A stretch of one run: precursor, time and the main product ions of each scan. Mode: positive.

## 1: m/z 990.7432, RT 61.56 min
406.2823 9
591.7064 10
606.7134 12
629.9278 11
648.7596 60
810.4052 17
905.6473 15
931.0645 12
972.1046 16
972.9403 100

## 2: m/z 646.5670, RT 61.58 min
287.2631 6
288.3055 4
341.3995 6
342.4002 4
362.3592 5
388.3675 4
600.8116 6
616.7078 4
628.6970 100
629.6202 18

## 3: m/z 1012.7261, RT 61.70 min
850.6737 13
851.6779 2
1012.7266 100

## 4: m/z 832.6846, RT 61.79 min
93.0695 5
119.0855 5
133.1011 4
184.0733 100
185.0773 5
348.3619 6
361.2737 11
387.2892 47
446.3387 10
472.3540 5

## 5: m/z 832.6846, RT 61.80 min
183.9567 6
361.2762 9
387.2682 27
446.3780 100
472.3813 73
633.7173 11
647.6297 6
691.6609 9
773.5774 6
814.6636 24

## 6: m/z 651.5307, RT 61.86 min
633.7699 100

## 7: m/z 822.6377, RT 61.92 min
120.9661 4
124.9997 4
146.9818 11
164.0083 6
184.0733 100
617.5867 7
639.5687 5
659.5967 6
681.5793 6
763.5601 11

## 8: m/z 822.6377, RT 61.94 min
184.0313 14
639.6783 2
642.7524 2
681.7236 9
763.6741 100
779.6808 17

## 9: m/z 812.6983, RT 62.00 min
146.9818 7
184.0734 100
207.9985 13
266.2838 9
284.2947 23
302.3048 6
605.5560 5
614.6298 5
629.5352 4
632.6343 89

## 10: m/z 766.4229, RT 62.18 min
120.9660 14
146.9818 15
164.0082 15
184.0733 100
279.2679 4
294.3155 5
295.3184 4
668.4739 5
707.4973 6
723.5299 11

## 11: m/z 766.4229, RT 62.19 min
183.9788 19
406.4062 5
428.4033 4
625.6927 10
643.6912 4
668.6351 9
707.5372 71
723.5632 100
748.6608 5
749.6154 4

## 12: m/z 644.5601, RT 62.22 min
264.2846 7
268.2837 16
295.2110 5
359.2493 35
360.3364 5
361.4112 4
387.4029 28
626.6948 57
627.5783 100
628.4631 4

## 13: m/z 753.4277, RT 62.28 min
120.9660 28
146.9817 80
164.0082 34
307.2995 13
590.5602 9
606.6161 12
628.5998 100
629.6038 63
709.5120 16
710.5186 24

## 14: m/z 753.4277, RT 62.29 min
361.2797 16
362.2382 14
392.2603 72
393.2917 54
612.6160 23
628.6586 100
629.6360 78
709.5544 49
710.6091 50
735.6343 24

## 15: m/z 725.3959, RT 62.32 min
333.3804 18
340.0621 29
351.3796 100
706.9481 4
707.7411 15
708.4365 47

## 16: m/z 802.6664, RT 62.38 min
183.9513 100
184.9379 17
185.9459 4
660.6606 2
661.6278 15
759.5833 10
802.6730 6

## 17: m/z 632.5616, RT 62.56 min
264.2598 20
265.3138 8
266.3064 14
292.3186 21
293.3226 22
294.3263 10
361.2657 24
613.7894 32
614.6691 100
615.6821 41

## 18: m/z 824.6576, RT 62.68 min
184.0365 69
644.7543 4
662.7360 2
683.7046 100
764.7260 12
765.7068 18

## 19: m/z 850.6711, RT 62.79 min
124.9999 1
184.0735 19
850.6741 100

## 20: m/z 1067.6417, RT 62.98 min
787.3306 13
843.3929 70
899.4557 91
955.5182 100
1011.5804 19

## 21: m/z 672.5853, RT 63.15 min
221.8779 24
250.2493 24
262.2527 74
264.2695 26
278.2837 23
280.2993 23
290.2835 90
292.3004 100
431.3536 23
654.6194 67

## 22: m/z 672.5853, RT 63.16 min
266.2080 13
268.2855 5
385.2870 5
386.2560 16
387.3532 15
389.2726 48
612.6130 6
642.7679 13
654.6567 100
655.5825 80

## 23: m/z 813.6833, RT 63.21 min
184.0114 100
628.6281 9
632.7422 14
633.7924 5
650.8041 7
689.6711 6
752.9146 5
753.6926 34
754.6628 14
795.7410 22

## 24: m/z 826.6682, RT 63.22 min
183.9568 100
185.0071 4
627.6011 17
685.0563 3
685.6821 52
725.6672 3
766.7356 4
767.7206 7

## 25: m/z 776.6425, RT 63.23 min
124.9996 3
184.0732 100
185.0768 23
186.0776 9
652.6009 5

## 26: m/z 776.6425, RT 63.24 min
184.0196 100
185.0331 24
186.0401 7
385.4271 2
392.3591 5
591.6613 3
652.7127 7
758.7639 2

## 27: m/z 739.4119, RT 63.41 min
340.0056 25
347.3569 27
365.3362 100
370.3960 23
592.7271 31
618.7382 26
619.6933 43
640.6398 38
641.7374 28
722.1868 63

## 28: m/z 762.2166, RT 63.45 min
183.9785 61
281.0172 35
282.0181 35
283.0099 62
431.1436 40
505.1516 65
506.1532 47
507.1195 61
620.6647 100
621.7620 26

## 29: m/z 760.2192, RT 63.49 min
149.0447 48
184.0732 100
221.0842 39
281.0511 60
283.0483 30
299.0613 38
341.0172 37
343.0154 28
359.0279 27
417.0348 30

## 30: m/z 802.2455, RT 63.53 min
184.0146 100
185.0134 9
660.7376 4
661.6652 4
783.7364 10
784.8657 6

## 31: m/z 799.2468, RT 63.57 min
183.9806 100
185.0193 7
421.3050 4
657.7712 11
658.7406 95
738.6733 14
739.7201 82
740.7405 16
780.6911 6
781.7903 28

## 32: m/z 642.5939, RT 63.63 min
264.2683 19
266.2842 4
267.2874 5
278.2837 13
284.2940 4
285.2983 8
286.3018 4
292.2996 5
606.6075 7
624.6194 100

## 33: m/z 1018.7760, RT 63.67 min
282.2718 18
735.4286 17
856.6701 38
877.8743 20
958.9893 31
959.6420 26
960.7458 18
998.4920 19
999.6451 20
1000.8621 100

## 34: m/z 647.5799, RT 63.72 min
361.4033 26
362.3784 28
407.3860 9
591.4899 14
611.8330 8
612.7808 7
617.1793 6
629.1336 19
629.7845 79
630.6819 100

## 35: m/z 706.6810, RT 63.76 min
124.9996 2
184.0733 100
185.0771 3
264.2679 6
327.0777 2
453.2195 8
454.2225 9
579.3602 5
580.3636 15

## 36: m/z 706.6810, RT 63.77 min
183.9624 46
453.3085 6
454.2825 5
565.6277 12
579.3986 40
580.3845 100
607.7220 6
630.6240 51
648.5992 98
688.8276 21

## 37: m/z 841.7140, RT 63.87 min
183.9760 100
678.8925 2
679.7563 12
823.7648 24

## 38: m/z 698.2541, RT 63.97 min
147.0657 19
149.0448 61
207.0323 29
221.0843 100
225.0430 71
239.0951 31
281.0511 45
299.0617 32
311.2943 28
312.2979 26

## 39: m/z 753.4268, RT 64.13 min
340.0464 23
361.4008 37
378.6857 6
379.4475 100
392.3797 5
393.4016 2
709.7398 2
734.8756 4
736.3036 41

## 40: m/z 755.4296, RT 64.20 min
340.0596 14
342.0729 18
361.3671 40
362.3903 13
363.4408 21
379.3372 100
380.3885 49
381.3600 74
736.8196 13
738.3115 95

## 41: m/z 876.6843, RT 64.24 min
183.9570 100
526.3158 6
691.6902 6
734.6931 6
735.6674 90
816.5782 28
817.6353 17
832.6268 6
833.6703 3
858.8170 3

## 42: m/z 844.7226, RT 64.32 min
183.9695 12
185.0316 3
659.6675 16
682.7328 100
785.7289 5
826.7588 7

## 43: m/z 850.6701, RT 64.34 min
184.0177 60
526.4680 3
651.7332 2
667.7117 4
709.7474 18
727.7455 2
790.7209 18
791.7202 100
807.6831 20
832.8894 2

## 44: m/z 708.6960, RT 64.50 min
184.0822 13
563.7119 20
580.7768 9
581.6193 12
582.5001 14
585.6682 18
650.7411 62
663.5236 100
690.7979 45
691.6954 34

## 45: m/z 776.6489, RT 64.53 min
184.0130 100
184.9565 8
392.3148 5
591.7063 3
634.7678 5
635.7386 27
758.7347 2

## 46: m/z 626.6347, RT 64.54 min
264.2684 5
266.2840 7
267.2875 11
278.2846 6
284.2947 12
285.2981 18
286.3005 7
341.3596 5
590.6143 5
608.6248 100

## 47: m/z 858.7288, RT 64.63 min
184.0280 27
385.4107 9
474.4718 41
496.3737 11
659.7255 11
673.6815 11
717.7436 18
815.6921 100
816.7231 16
840.7214 34

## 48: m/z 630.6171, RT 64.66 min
264.2559 100
384.3932 11
612.7018 7

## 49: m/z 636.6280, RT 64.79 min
95.0847 67
170.1385 43
264.2683 100
281.2508 54
284.2913 55
515.4327 42
569.1523 42
585.9919 49
618.6130 82
621.8054 48

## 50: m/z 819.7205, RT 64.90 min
183.9666 100
184.9537 29
185.9476 11
760.6338 2
801.7886 14
819.7316 4

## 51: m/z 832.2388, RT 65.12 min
149.0447 28
184.0732 41
221.0842 44
281.0510 44
285.0096 19
299.0616 32
341.0175 25
355.0698 100
359.0283 19
415.0366 23

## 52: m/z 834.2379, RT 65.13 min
149.0448 39
184.0733 37
221.0843 58
281.0511 54
299.0618 35
341.0171 26
355.0700 100
356.0703 42
357.0675 62
417.0345 24

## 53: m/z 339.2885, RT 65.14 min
81.0490 5
95.0180 8
97.0368 5
109.0777 5
121.0544 7
135.0080 7
149.0406 7
247.2113 17
265.1971 32
339.2836 100

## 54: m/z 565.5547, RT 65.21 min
127.0117 17
141.0386 18
155.0463 24
169.0535 26
183.0699 24
197.0714 22
253.2722 39
291.2663 44
297.2170 38
309.2318 100

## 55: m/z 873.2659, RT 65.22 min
183.9397 46
599.5756 57
687.7384 20
688.7738 11
813.6451 100
814.6559 63
830.7377 7
836.9131 8
854.7936 41
855.7441 28

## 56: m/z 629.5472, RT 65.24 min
611.6425 100

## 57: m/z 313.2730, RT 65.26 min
81.0084 22
83.0223 22
95.0347 30
97.1322 16
109.0181 28
123.0301 19
137.0231 15
221.1625 14
239.1637 85
257.2231 100

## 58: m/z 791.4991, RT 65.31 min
183.9899 46
321.9650 20
417.4307 41
435.4398 100
605.6144 14
606.6326 98
645.6977 31
667.7831 29
773.7629 17
774.5749 17

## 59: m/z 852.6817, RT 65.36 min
184.0002 100
660.6830 3
672.6971 62
674.7338 7
690.7349 26
711.6824 34
791.8270 4
792.6785 48
793.6786 39
834.7921 3

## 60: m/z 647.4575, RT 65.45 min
147.1171 9
189.1641 5
291.1148 10
347.1776 28
385.2299 7
403.2404 4
441.2925 35
442.2954 6
591.3967 9
647.4592 100

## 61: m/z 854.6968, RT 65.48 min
184.0115 100
184.9452 5
673.8007 4
674.8426 4
713.7321 35
794.6148 7
795.6829 6

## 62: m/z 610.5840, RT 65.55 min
268.2997 72
269.3032 100
270.3063 33
286.3101 10
287.3138 16
340.3573 15
341.3602 29
342.3633 15
591.6270 18
592.6301 87

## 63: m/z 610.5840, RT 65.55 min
268.2485 18
269.2691 24
270.2761 6
286.2759 4
287.2705 5
341.3716 4
355.0608 3
590.8918 3
591.7298 40
592.6816 100

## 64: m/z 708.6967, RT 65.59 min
184.1582 6
566.7154 7
632.1019 7
632.7231 48
650.6801 100
652.5437 7
663.4625 53
690.7147 23
691.7238 14
693.4691 7

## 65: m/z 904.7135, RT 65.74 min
183.9848 100
592.5192 8
721.8120 4
763.6968 22
822.8007 6
844.6544 10
845.7368 6
885.8707 6
886.8588 10
887.8234 8

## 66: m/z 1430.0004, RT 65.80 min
826.5229 50
851.4935 45
852.7118 61
853.7068 64
854.6267 33
855.6252 26
1088.0416 28
1161.0922 28
1412.1949 62
1430.0040 100

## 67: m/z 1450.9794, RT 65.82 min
575.5675 31
576.5327 9
601.5492 35
602.5637 10
847.5032 14
849.5229 90
850.4778 28
875.5084 100
876.4943 30
877.4983 15

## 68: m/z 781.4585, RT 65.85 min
340.0390 18
389.4412 43
407.4838 100
656.6985 2
762.6526 2
764.3386 29

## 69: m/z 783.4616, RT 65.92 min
341.9930 24
389.4154 47
390.4177 36
391.3999 32
407.4369 100
408.4331 91
409.4367 95
723.4973 28
765.7502 33
766.4745 59

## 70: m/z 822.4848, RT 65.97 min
183.9643 100
440.3950 2
462.4662 3
681.7056 3
724.6727 4
762.9774 7
763.6804 67
779.5694 8
803.9740 4
804.7775 4

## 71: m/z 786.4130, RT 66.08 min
184.0734 100
294.3143 3
313.2730 4
339.2896 28
367.3212 8
392.2923 8
395.3519 47
423.3839 3
448.3561 5
786.4155 10

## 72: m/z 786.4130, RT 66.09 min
183.9872 16
339.2686 8
364.2751 6
392.2780 76
395.3682 25
420.3229 14
448.3649 43
474.4116 8
768.7093 22
786.4137 100

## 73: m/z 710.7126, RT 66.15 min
325.2403 18
411.3698 32
439.3912 23
465.4230 41
493.4678 42
521.4654 61
549.5870 13
652.7245 100
692.6143 40
693.6459 56

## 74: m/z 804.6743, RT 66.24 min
124.9997 6
184.0734 100
185.0770 20
186.0779 6
297.1674 2
804.6760 10

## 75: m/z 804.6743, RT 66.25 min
184.0395 100
185.0081 21
185.9693 4
605.6870 9
663.7531 10
786.8235 3

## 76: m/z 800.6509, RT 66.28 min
183.9973 100
364.2780 9
378.2751 11
392.3134 21
406.3660 19
420.3733 8
462.4232 37
740.7283 26
741.6805 11
782.7855 25

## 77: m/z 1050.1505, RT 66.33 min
268.3000 2
296.3315 2
297.3349 2
524.5767 49
525.5800 100
526.5831 53
527.5872 3

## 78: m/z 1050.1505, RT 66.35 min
524.7659 66
525.6553 100
526.5952 42

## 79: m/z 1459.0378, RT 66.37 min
601.4825 57
857.6113 100
858.5389 47
872.5543 37
875.6324 58
879.6394 25
883.6299 55
896.3837 31
1440.3461 41
1441.3845 42

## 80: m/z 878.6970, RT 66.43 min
183.9588 100
592.5555 3
603.6085 2
604.5914 12
737.7509 3
817.6627 3
818.7361 30
819.6740 20
860.3160 2
860.9897 2

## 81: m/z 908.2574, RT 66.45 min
149.0446 100
184.0732 98
221.0842 92
225.0429 58
281.0511 72
285.0094 56
299.0613 40
341.0171 62
355.0697 42
359.0289 49

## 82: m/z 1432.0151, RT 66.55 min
575.4164 30
577.7186 25
750.6674 22
849.0472 28
851.6155 21
857.5566 22
879.7180 31
881.9540 33
906.8441 40
1414.4462 100

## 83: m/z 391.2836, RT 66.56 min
71.0451 11
113.0392 29
148.9299 96
166.9734 18
260.2833 2
261.1107 9
279.1191 100
373.3027 19
374.4019 2

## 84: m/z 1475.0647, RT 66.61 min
853.4983 51
854.5820 63
871.4878 78
872.5581 100
873.4434 26
874.5084 46
881.5168 57
882.5583 64
899.6394 96
900.5839 83

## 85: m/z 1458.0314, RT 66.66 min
604.6771 44
851.5746 55
853.6971 63
854.5309 43
857.5284 54
880.6825 100
881.6732 59
1242.3877 36
1272.9767 39
1440.4695 50

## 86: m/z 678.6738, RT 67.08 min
184.0728 96
264.2695 36
292.2995 69
310.3089 36
312.3237 62
323.3278 34
328.3193 87
540.9584 30
634.7830 32
660.6586 100

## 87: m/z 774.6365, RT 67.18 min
183.9655 100
390.3038 3
538.7130 3
633.5936 7
731.6447 7
755.8350 2
756.7897 7
757.7938 3

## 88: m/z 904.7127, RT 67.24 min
183.9587 100
605.7102 11
629.7039 20
647.6125 9
721.7483 7
843.5876 9
844.6788 83
845.6910 49
886.8600 18
887.8549 16

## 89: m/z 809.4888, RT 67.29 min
340.0374 16
417.4919 52
435.4611 100
790.5131 2
791.9523 9
792.6339 13

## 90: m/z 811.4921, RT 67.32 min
95.0849 13
146.9818 28
164.0079 21
184.0734 100
627.5308 25
628.5338 22
647.6410 9
751.5286 13
767.5846 26
768.5878 9

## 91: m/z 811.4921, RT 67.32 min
340.0189 25
342.0316 14
417.4813 51
435.5153 100
751.6678 45
752.6797 26
767.7216 18
793.0540 19
793.7680 32
794.5449 37

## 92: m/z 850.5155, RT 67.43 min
97.1010 2
111.1166 2
124.9998 2
146.9817 29
184.0733 100
185.0766 4
645.6175 14
667.6006 12
791.5921 38

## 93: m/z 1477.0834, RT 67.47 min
601.6833 44
602.6748 33
603.6073 7
873.6580 11
874.6327 23
875.5997 81
876.5876 100
877.6698 9
878.7067 11
901.6218 13

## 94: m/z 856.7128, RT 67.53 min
184.0116 100
184.9143 5
592.6147 2
715.8556 4
796.9296 3
838.0901 2
838.9582 4

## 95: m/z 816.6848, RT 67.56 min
183.9651 100
184.9921 4
392.3113 4
393.2775 5
476.4325 6
477.3892 10
478.4204 9
675.6838 85
798.7877 16
799.8256 10

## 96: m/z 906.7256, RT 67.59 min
183.9918 100
429.1139 18
479.4561 23
592.6337 16
631.6858 20
824.7662 28
846.7595 30
847.6355 35
889.0643 26
889.8843 35

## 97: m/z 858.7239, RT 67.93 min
183.9862 68
184.9848 13
185.9986 5
673.6724 2
717.7149 100
799.6780 3
840.9422 6

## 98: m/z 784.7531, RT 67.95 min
184.0734 13
262.2531 6
264.2685 100
280.2634 7
502.4984 17

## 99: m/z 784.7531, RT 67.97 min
183.9894 3
262.1883 3
264.2018 42
280.2330 2
500.5225 5
502.4990 100
528.5816 2
725.6539 5
728.5769 6
766.9164 3

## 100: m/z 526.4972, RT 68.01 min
268.3000 1
269.3032 1
296.3319 1
297.3350 1
507.5690 1
526.4984 100

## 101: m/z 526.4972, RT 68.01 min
508.6888 100

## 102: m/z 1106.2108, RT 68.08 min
296.3318 9
297.3352 6
535.6021 3
552.6094 61
553.6119 100
554.6149 46
555.6168 6

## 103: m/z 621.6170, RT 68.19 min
155.0236 33
183.1644 37
197.1091 40
211.0909 40
225.1056 46
239.1288 52
297.2280 55
309.2411 68
347.3445 73
365.3264 100

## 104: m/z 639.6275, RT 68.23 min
173.0637 9
201.0873 27
202.1149 4
313.2715 15
579.3465 6
580.4167 7
581.4788 4
621.6634 100
622.5845 16
623.6139 5

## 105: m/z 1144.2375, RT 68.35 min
502.4641 10
529.2256 9
532.4476 27
533.5604 14
535.3394 13
552.6839 81
557.5390 10
592.6942 100
1084.1752 28
1126.0596 55

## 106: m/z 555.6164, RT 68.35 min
296.3318 19
297.3351 42
298.3383 28
299.3411 2
300.3265 2
301.3298 5
302.3330 3
536.6053 28
537.6085 6
555.6176 100

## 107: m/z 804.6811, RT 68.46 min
183.9723 100
495.4569 8
521.5757 13
522.5954 30
533.4758 14
547.4791 8
549.5302 10
605.5962 18
786.8596 26
787.7300 9

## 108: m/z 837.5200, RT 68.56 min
340.0076 11
445.5115 54
463.4692 100
778.7361 7
819.2855 3
820.4960 16

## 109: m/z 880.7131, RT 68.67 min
183.9899 63
535.5399 16
561.6313 4
594.5928 3
697.7553 3
819.7908 8
820.7219 100
821.7251 69
862.9222 3
863.8215 9

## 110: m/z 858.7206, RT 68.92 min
183.9849 100
184.9785 24
185.9725 9
717.7867 25
799.7936 4
840.0322 3
840.9758 8
841.9006 10

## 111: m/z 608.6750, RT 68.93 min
139.0240 4
284.2812 6
285.2836 8
300.2864 7
340.3575 5
341.3813 9
370.3872 5
552.3811 8
590.8430 22
591.6566 100

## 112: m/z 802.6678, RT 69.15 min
183.9758 100
545.5091 3
546.5315 3
566.7073 5
661.6411 9
783.8129 8
784.8547 11
785.6888 5

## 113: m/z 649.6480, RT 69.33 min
169.1034 33
183.1588 35
197.2270 30
225.1854 33
239.2471 49
253.2610 35
297.2770 52
337.4184 46
375.4455 89
393.4645 100

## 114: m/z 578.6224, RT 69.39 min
523.6238 47
560.6709 100
561.6617 56

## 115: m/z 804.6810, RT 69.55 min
184.0136 100
521.5765 8
522.5453 7
549.5892 6
550.6073 6
575.6151 16
576.6219 10
603.6403 7
605.7150 10
786.8834 8

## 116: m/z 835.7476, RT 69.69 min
523.6051 13
536.5983 10
550.6776 10
564.5853 12
579.7423 16
711.8392 13
776.7236 40
779.7383 100
817.9419 30
818.8531 23

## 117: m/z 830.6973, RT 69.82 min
184.0014 100
548.4881 3
573.5422 13
574.5035 10
576.5186 4
601.5591 16
602.5717 14
689.7794 3
811.7520 5
812.7605 10

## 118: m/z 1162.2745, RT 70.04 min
580.8575 59
581.7456 100
582.6603 48

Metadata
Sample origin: Homo sapiens
MS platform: LTQ Orbitrap Velos
Preparation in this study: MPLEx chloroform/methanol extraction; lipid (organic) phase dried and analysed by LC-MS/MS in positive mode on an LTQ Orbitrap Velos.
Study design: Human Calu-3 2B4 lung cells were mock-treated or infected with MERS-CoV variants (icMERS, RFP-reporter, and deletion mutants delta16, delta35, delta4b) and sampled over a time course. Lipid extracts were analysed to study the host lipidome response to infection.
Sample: method: lipidomics, positive mode; material: Calu-3 2B4 cells; time: 24 hours; treatment: icMERS-CoV infection
Dataset: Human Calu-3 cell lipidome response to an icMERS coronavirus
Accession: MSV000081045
